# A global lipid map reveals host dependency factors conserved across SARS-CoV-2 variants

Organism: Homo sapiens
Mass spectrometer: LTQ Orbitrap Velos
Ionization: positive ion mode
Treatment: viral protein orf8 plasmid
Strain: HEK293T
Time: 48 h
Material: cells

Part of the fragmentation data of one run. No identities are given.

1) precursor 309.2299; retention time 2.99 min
101.943 21
111.992 27
115.150 70
117.119 720
129.046 33
149.097 33
151.080 22
172.203 57
175.082 999
178.070 37
218.254 20
219.181 48
229.103 49
233.213 312
245.184 86
249.210 77
251.176 158
263.300 70
264.285 72
281.193 69
290.347 39
291.219 576

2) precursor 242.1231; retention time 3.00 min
100.106 221
142.150 749
143.160 103
147.154 295
156.996 206
165.040 248
195.175 202
207.121 78
225.256 999

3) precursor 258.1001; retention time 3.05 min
142.012 175
176.165 144
182.204 170
198.161 168
223.138 173
226.163 56
230.998 191
240.187 999
241.161 151

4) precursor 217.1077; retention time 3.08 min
89.096 21
102.957 20
123.128 98
155.129 855
157.114 236
173.166 999
175.176 21
176.031 67
185.185 147
199.183 772
200.150 61

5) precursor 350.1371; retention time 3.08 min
89.079 65
112.026 96
123.104 139
140.087 46
171.117 807
173.079 112
183.233 103
192.173 84
205.057 36
207.125 112
215.166 27
218.146 475
221.248 135
224.114 71
245.308 219
248.182 119
252.266 60
287.182 67
288.215 180
289.247 40
305.227 47
308.292 93
309.213 310
315.735 358
317.343 155
319.174 51
331.956 999
333.281 273

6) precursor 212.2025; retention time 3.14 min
83.050 209
110.080 138
141.099 454
152.099 69
164.030 264
178.156 444
179.178 557
194.241 999

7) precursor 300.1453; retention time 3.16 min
81.007 45
106.136 72
116.092 52
168.970 192
197.181 94
198.217 122
199.151 26
230.058 71
243.221 124
252.921 102
254.302 791
255.187 165
256.116 94
268.226 315
282.211 498
283.259 999

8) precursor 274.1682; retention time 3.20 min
102.123 255
145.147 344
153.140 437
161.128 349
183.171 119
206.145 396
218.164 340
242.188 100
257.254 999

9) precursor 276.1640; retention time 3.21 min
121.153 38
171.156 271
173.187 109
174.057 209
199.083 173
218.246 999
220.250 38
234.289 285
240.977 252
258.058 35
261.166 93

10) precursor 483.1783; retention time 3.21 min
95.096 52
99.983 45
99.993 41
121.030 44
165.835 47
166.977 44
169.824 52
170.837 46
192.883 47
407.498 48
422.980 49
447.208 133
456.365 46
477.996 49
483.178 999

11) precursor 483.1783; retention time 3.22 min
123.081 67
147.096 76
155.891 54
213.245 60
227.154 104
233.068 72
262.329 85
279.242 70
298.287 66
320.988 81
357.217 61
367.418 144
375.266 93
379.362 158
380.351 71
395.345 87
401.047 329
402.084 97
407.375 61
420.463 214
423.281 225
424.175 61
425.243 290
447.327 999
448.277 154
449.329 118
465.172 235
466.525 245

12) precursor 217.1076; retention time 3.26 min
111.095 119
129.102 42
155.176 999
158.078 241
173.161 492
176.105 88
199.180 890

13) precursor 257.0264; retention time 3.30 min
102.925 36
126.931 33
142.160 64
172.956 999
195.037 35
229.248 32
230.014 867

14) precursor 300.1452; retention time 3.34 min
69.075 149
84.983 60
111.084 154
123.066 146
158.176 68
183.192 48
198.106 107
225.864 38
227.234 108
237.276 34
240.143 72
240.996 290
254.315 400
258.261 203
267.324 35
282.352 846
283.272 999

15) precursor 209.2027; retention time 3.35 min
125.115 330
129.163 53
135.170 266
149.136 583
152.042 183
153.171 65
163.106 225
191.165 999

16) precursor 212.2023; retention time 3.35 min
136.122 660
155.187 276
175.915 475
199.036 999

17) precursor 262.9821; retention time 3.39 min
78.994 149
105.043 999
122.117 265
125.151 45
147.073 58
163.179 370
181.099 490
189.103 115
203.030 53
204.957 50
217.217 321
227.242 113
245.287 341

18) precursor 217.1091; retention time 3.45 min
83.000 72
111.077 72
119.096 123
121.120 115
129.056 165
143.170 115
155.138 946
157.106 157
158.125 85
158.980 30
173.201 728
199.242 999

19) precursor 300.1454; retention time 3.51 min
99.113 66
109.104 84
110.957 35
181.027 51
182.204 54
199.053 316
200.139 176
223.091 60
237.051 71
239.168 45
242.249 282
243.172 146
254.319 569
255.196 119
265.183 190
268.078 165
269.232 106
272.199 36
281.311 57
283.236 999

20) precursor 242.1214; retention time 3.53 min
57.055 24
132.002 29
142.114 36
149.917 79
169.937 100
182.166 279
183.107 160
195.231 58
197.147 127
200.190 76
207.190 292
224.257 453
225.250 999
227.132 31
229.938 80

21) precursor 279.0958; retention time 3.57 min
89.126 407
119.162 30
131.082 50
133.164 213
149.154 247
153.112 32
173.222 558
178.096 31
179.150 59
195.212 999
196.164 82
203.094 78
204.144 160
205.146 711
209.221 25
217.242 84
221.031 110
222.756 27
231.953 91
251.304 50
260.317 61
261.176 62

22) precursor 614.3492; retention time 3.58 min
135.141 98
221.157 72
264.739 242
330.329 699
331.354 85
343.990 108
350.337 146
355.117 117
356.276 83
357.235 160
359.102 363
386.391 225
448.090 61
462.350 188
496.358 143
503.205 239
532.335 74
533.089 361
554.149 256
557.033 148
569.709 120
579.563 216
583.516 211
586.601 113
596.756 999
597.622 291
601.687 176
602.941 271

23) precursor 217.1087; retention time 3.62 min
143.003 23
145.876 55
147.146 155
155.145 670
157.139 46
157.978 70
159.156 34
173.090 561
199.166 999

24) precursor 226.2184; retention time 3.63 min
83.119 23
109.033 77
122.095 48
138.055 60
140.994 84
150.166 185
167.191 138
180.141 146
184.101 50
192.139 189
208.229 999
209.265 322
212.207 127

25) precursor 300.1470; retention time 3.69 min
83.092 24
88.033 22
127.125 107
129.034 184
130.063 43
192.167 47
207.092 79
238.263 55
241.019 205
254.275 103
255.232 85
258.177 70
268.318 157
281.262 392
282.181 300
283.292 999

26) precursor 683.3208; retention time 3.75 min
236.158 33
238.242 22
322.208 17
383.425 63
432.069 22
438.717 49
454.175 17
520.597 11
541.246 14
543.102 76
585.561 21
600.909 135
618.350 18
623.242 74
624.133 63
625.178 69
639.112 52
644.095 29
665.538 183
666.441 20
683.327 999

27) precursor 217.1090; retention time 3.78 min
89.102 42
111.113 229
119.146 83
129.143 200
157.033 75
173.054 999
199.208 425

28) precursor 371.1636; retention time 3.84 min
88.101 47
89.015 50
111.138 50
114.965 55
129.031 728
130.124 81
133.079 62
147.041 425
177.190 122
181.157 43
193.073 46
227.152 36
228.135 105
228.779 51
241.082 446
259.184 999
266.246 33
284.205 63
284.881 35
288.977 74
298.832 69
311.311 185
328.212 80
335.086 98
339.398 89
351.697 72
354.984 235
362.402 87

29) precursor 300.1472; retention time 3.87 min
176.212 22
188.203 22
189.088 105
199.006 61
213.099 119
220.114 80
226.197 33
240.254 168
241.039 69
269.257 93
270.112 156
272.294 310
281.105 154
282.333 675
283.300 999

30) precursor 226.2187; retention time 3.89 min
136.160 202
139.181 67
144.967 103
149.121 54
150.146 385
152.069 45
165.115 65
166.205 415
170.056 68
178.899 137
191.216 150
194.192 489
208.096 999
209.240 822

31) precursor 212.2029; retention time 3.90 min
58.043 228
85.088 201
123.125 37
126.087 201
136.134 726
138.128 33
139.186 529
142.175 92
151.189 145
152.188 433
152.968 283
154.104 248
178.225 134
180.207 999
195.239 868

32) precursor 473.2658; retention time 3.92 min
209.254 203
212.220 125
229.110 99
240.209 197
247.094 36
267.194 27
283.193 103
285.282 110
301.263 309
302.155 103
311.363 44
325.140 30
332.975 421
353.174 53
357.210 502
371.926 60
373.260 43
391.109 569
411.013 332
412.134 49
413.248 320
415.265 999
429.372 352
437.291 312
455.324 564
465.348 32

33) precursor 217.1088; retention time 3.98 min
155.152 999
158.101 136
173.063 353
199.210 225

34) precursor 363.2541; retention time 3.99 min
100.094 70
104.934 65
119.054 56
132.929 147
149.052 999
177.901 92
191.065 124
194.233 130
231.235 213
232.259 235
235.141 170
247.149 994
265.214 629
271.233 137
281.002 69
287.299 132
300.363 183
302.243 167
303.307 160
305.211 206
307.181 103
317.364 249
325.343 218
345.293 400
346.216 205

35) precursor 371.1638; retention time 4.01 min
102.106 24
111.093 84
124.921 32
129.059 332
147.030 364
203.121 25
209.140 27
221.080 23
228.216 109
241.205 239
255.010 27
257.247 59
259.195 999
271.154 24
272.217 26
282.232 95
283.039 36
297.324 26
310.250 387
311.284 47
312.309 146
327.228 96
328.143 46
352.353 100
353.346 267
354.096 35
355.151 244
362.201 48

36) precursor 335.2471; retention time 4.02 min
127.034 21
232.876 20
238.217 999
239.184 21
274.194 882
299.270 73
324.210 23
335.246 218

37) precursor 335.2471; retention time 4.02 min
238.194 146
274.177 999
299.314 212
317.167 21

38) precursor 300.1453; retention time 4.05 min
81.103 66
88.081 39
99.053 112
123.105 102
144.144 151
185.168 37
188.034 51
191.088 124
222.206 87
222.831 40
227.100 230
228.291 67
240.156 180
241.119 60
242.753 30
244.265 79
258.801 28
264.131 43
268.290 224
281.341 999
283.174 167
283.777 69

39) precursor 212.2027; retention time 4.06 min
136.118 425
138.104 367
139.155 99
140.179 836
154.947 419
170.164 253
194.230 999

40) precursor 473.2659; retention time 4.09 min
160.963 146
199.192 107
253.269 154
281.242 67
301.183 116
311.092 167
316.265 106
329.256 150
341.102 136
345.705 35
355.172 548
356.279 185
357.252 824
365.419 66
371.297 85
385.263 40
387.844 345
401.264 76
413.297 101
415.056 999
417.148 129
427.199 281
429.750 267
432.360 142
437.113 224
441.280 196
455.271 394
456.341 654

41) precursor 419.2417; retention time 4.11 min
85.031 192
127.160 383
135.087 225
149.109 437
197.117 93
234.190 94
239.294 189
251.071 152
252.172 333
253.253 382
265.303 549
270.903 243
275.229 999
293.268 763
303.110 81
307.342 133
309.005 160
311.185 90
313.188 155
337.142 446
345.346 236
359.377 444
366.110 177
375.290 237
384.276 261
400.902 79
402.249 820
403.021 170

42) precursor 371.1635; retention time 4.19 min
111.134 337
129.069 941
147.040 480
167.116 30
179.187 35
205.042 41
213.206 55
221.270 63
228.269 50
239.200 129
241.289 398
259.142 999
269.273 261
289.073 41
297.106 102
303.163 24
311.330 467
327.199 139
352.809 315
354.418 150
355.138 308

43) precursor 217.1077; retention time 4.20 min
143.154 52
155.071 604
158.028 305
161.163 60
173.156 999
199.170 829

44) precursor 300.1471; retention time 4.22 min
100.098 9
110.948 9
156.863 11
200.253 12
225.022 12
258.893 10
283.980 9
300.145 999

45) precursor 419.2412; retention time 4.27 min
85.105 139
127.080 757
135.118 208
148.962 343
218.752 330
233.128 281
275.188 999
277.213 75
281.353 75
283.327 61
291.129 78
292.901 265
294.977 84
303.032 430
315.180 121
321.124 74
325.224 78
327.313 98
334.741 163
349.177 76
355.269 92
360.765 547
363.317 165
383.073 147
400.019 129
401.213 728
402.311 110
410.890 247

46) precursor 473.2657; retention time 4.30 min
110.992 119
138.080 60
197.188 286
199.123 123
236.999 37
246.921 95
249.107 52
265.080 310
285.796 178
287.129 122
308.899 68
323.029 110
329.188 218
341.265 78
352.356 263
357.190 999
385.365 63
386.885 164
391.118 70
413.075 476
415.154 858
417.347 101
432.367 25
437.235 346
455.720 445
456.464 92

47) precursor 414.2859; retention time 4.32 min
138.062 32
201.111 23
227.195 83
263.013 29
271.222 60
285.195 27
295.218 30
301.066 55
332.251 39
357.189 164
358.320 22
371.730 39
395.778 31
397.350 999

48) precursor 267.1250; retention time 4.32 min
83.062 66
106.035 23
107.087 267
123.084 249
149.030 88
155.110 367
179.077 159
182.015 20
183.112 112
197.196 59
208.968 152
211.218 464
219.244 101
221.279 236
225.164 170
231.215 220
249.177 999
250.186 85

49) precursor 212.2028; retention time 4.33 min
116.077 132
126.107 687
140.112 705
141.163 512
142.984 298
155.197 467
179.101 255
180.117 999

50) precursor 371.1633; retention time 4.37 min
114.151 107
128.995 727
130.169 21
146.005 58
147.135 677
156.198 28
228.245 239
245.293 46
259.121 999
267.754 52
272.334 57
277.274 32
281.091 58
289.097 57
289.779 46
302.305 23
303.134 39
308.374 183
310.364 365
315.344 37
327.192 50
329.135 48
330.092 49
335.181 70
340.420 123
348.268 24
353.408 331
354.963 288

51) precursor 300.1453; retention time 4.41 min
131.925 9
241.231 7
261.961 9
300.145 999
